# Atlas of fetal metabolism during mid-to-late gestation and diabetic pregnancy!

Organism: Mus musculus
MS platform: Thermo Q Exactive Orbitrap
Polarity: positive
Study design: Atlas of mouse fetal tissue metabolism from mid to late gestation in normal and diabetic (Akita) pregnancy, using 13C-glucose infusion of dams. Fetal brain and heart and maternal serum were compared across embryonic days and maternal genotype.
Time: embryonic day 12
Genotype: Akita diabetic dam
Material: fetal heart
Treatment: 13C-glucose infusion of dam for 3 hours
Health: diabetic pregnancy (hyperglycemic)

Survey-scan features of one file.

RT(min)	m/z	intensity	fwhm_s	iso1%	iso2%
10.82	650.046	7.0e3	14	-	-
10.82	118.072	6.3e3	65	-	-
10.82	140.021	5.7e3	62	-	-
10.82	76.076	5.6e3	14	-	-
10.82	371.314	5.3e3	61	-	-
10.82	446.185	5.2e3	20	-	-
10.82	138.066	5.1e3	24	-	-
10.82	250.179	5.0e3	27	-	-
10.88	250.050	1.2e5	78	-	-
10.88	193.094	6.7e4	106	10	-
10.88	209.068	4.2e4	24	-	-
10.88	399.143	3.5e4	68	-	-
10.88	445.163	1.2e4	82	-	-
10.88	252.048	9.5e3	75	-	-
10.88	126.052	8.2e3	109	-	-
10.88	245.149	5.5e3	21	-	-
10.88	101.060	5.0e3	27	-	-
10.88	335.156	5.0e3	17	-	-
10.94	298.186	5.2e4	27	14	-
10.94	354.034	2.9e4	78	-	-
10.94	220.924	2.2e4	92	-	-
10.94	242.998	1.1e4	92	-	-
10.94	254.986	9.3e3	14	-	-
10.94	410.029	6.2e3	65	-	-
10.94	314.178	5.4e3	31	-	-
10.94	272.257	4.6e3	20	-	-
10.99	164.930	7.3e4	96	-	-
10.99	144.927	3.3e4	96	-	-
10.99	217.949	2.9e4	96	-	-
10.99	212.056	2.3e4	27	-	-
10.99	186.943	2.2e4	96	-	-
10.99	239.931	1.9e4	89	-	-
10.99	158.922	1.6e4	89	-	-
10.99	240.924	1.5e4	82	-	-
10.99	152.091	1.2e4	41	-	-
10.99	180.903	1.1e4	92	-	-
10.99	340.040	9.5e3	89	-	-
10.99	183.974	9.4e3	89	-	-
10.99	202.068	9.0e3	92	-	-
10.99	156.990	7.1e3	24	-	-
